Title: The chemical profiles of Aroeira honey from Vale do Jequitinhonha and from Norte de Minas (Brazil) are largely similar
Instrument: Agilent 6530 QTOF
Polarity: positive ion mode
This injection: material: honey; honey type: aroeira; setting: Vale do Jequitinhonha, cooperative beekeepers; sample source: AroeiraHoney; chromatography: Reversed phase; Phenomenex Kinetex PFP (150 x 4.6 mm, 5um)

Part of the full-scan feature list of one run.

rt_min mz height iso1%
5.86 150.112 1.5e3 -
5.86 290.113 1.0e3 -
5.87 105.034 1.3e3 -
5.87 365.109 1.3e3 -
5.87 170.996 1.1e3 -
5.88 297.239 1.7e3 -
5.88 243.942 1.0e3 -
5.88 219.048 1.0e3 -
5.88 154.975 9.9e2 -
5.88 223.064 9.8e2 -
5.89 120.908 9.8e2 -
5.89 107.068 9.3e2 -
5.90 152.981 1.7e3 -
5.91 543.183 2.6e3 41
5.91 322.128 2.0e3 -
5.91 339.155 2.4e3 -
5.91 111.045 1.1e3 -
5.91 243.938 1.1e3 -
5.92 244.942 2.1e3 -
5.92 144.103 1.2e3 -
5.92 180.042 1.1e3 -
5.92 114.065 1.0e3 -
5.93 214.145 1.6e3 -
5.94 412.218 2.7e3 36
5.94 128.951 2.6e3 -
5.94 265.023 1.2e3 -
5.94 160.112 9.8e2 -
5.95 121.030 2.7e3 -
5.95 133.928 2.2e3 -
5.95 382.147 1.5e3 -
5.95 315.155 1.3e3 -
5.95 121.101 1.1e3 -
5.96 329.172 1.5e3 -
5.96 124.040 1.4e3 -
5.96 109.944 1.4e3 -
5.96 105.034 1.3e3 -
5.96 123.044 1.1e3 -
5.96 104.010 1.0e3 -
5.96 257.246 1.0e3 -
5.96 104.107 1.2e3 -
5.96 316.995 1.0e3 -
5.97 165.055 1.4e3 -
5.97 224.127 1.4e3 -
5.98 216.123 9.5e2 -
5.99 273.184 1.2e3 -
5.99 162.133 1.0e3 -
5.99 216.978 9.3e2 -
6.00 353.172 1.5e3 -
6.00 176.092 1.3e3 -
6.00 419.315 1.1e3 -
6.02 122.966 1.5e3 -
6.02 140.959 1.4e3 -
6.02 179.070 1.1e3 -
6.02 120.908 1.1e3 -
6.02 236.150 1.1e3 -
6.02 214.141 1.0e3 -
6.03 161.060 2.1e3 -
6.03 166.959 1.5e3 -
6.03 545.197 1.1e3 -
6.04 445.797 1.6e3 -
6.05 122.969 1.4e3 -
6.05 126.969 1.3e3 -
6.06 135.044 1.8e3 -
6.06 122.055 1.7e3 -
6.06 167.034 1.3e3 -
6.07 100.957 2.0e3 -
6.07 141.959 1.4e3 -
6.08 493.184 1.2e3 -
6.08 114.948 1.1e3 -
6.09 511.194 3.2e3 29
6.09 329.174 1.6e3 -
6.10 214.146 1.3e3 -
6.11 308.114 1.6e3 -
6.11 149.058 1.5e3 -
6.11 146.061 1.0e3 -
6.12 303.146 1.2e3 -
6.12 126.951 1.0e3 -
6.13 136.062 1.3e3 -
6.13 315.157 1.3e3 -
6.13 178.124 1.1e3 -
6.14 180.102 1.2e3 -
6.15 114.065 1.3e3 -
6.15 214.142 1.1e3 -
6.15 216.981 9.6e2 -
6.16 282.123 9.3e2 -
6.17 111.045 9.9e2 -
6.17 102.947 9.2e2 -
6.18 365.133 2.4e3 36
6.18 490.192 2.1e3 31
6.18 178.122 1.2e3 -
6.18 265.023 1.1e3 -
6.18 311.076 1.6e3 -
6.18 313.089 1.3e3 -
6.18 146.059 1.0e3 -
6.18 142.948 9.9e2 -
6.18 241.031 9.8e2 -
6.18 174.990 9.8e2 -
6.19 218.933 1.0e3 -
6.20 353.303 1.3e3 -
6.21 173.071 2.3e3 -
